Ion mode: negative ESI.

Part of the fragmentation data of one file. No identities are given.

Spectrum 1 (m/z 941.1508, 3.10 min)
VERY STRONG (>60%): 441.080,941.153. MEDIUM (5-25%): 442.081. WEAK (<5%): 443.084.

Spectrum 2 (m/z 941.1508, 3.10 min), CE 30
VERY STRONG (>60%): 96.861. MEDIUM (5-25%): 477.063.

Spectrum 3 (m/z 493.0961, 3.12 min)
VERY STRONG (>60%): 493.096.

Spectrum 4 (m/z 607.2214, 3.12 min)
VERY STRONG (>60%): 607.223.

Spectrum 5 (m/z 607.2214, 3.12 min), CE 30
VERY STRONG (>60%): 607.217.

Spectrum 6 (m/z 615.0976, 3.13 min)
VERY STRONG (>60%): 615.098. WEAK (<5%): 297.096,493.096,494.100.

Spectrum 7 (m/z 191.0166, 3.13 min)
VERY STRONG (>60%): 191.016.

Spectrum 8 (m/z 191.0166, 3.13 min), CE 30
VERY STRONG (>60%): 111.006. STRONG (25-60%): 87.006,102.946. MEDIUM (5-25%): 85.027,87.923,129.016,146.935,191.016. WEAK (<5%): 96.859.

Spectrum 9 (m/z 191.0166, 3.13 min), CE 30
VERY STRONG (>60%): 102.946,111.006. STRONG (25-60%): 87.006. MEDIUM (5-25%): 58.957,85.027,87.923,96.861,146.935,162.891,191.017.

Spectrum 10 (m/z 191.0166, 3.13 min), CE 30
VERY STRONG (>60%): 102.946,111.006. STRONG (25-60%): 85.027,87.006. MEDIUM (5-25%): 58.957,87.923,96.859,146.935,191.017.

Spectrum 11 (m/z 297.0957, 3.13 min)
VERY STRONG (>60%): 297.096.

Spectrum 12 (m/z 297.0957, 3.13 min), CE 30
VERY STRONG (>60%): 96.859,135.042. STRONG (25-60%): 72.398.
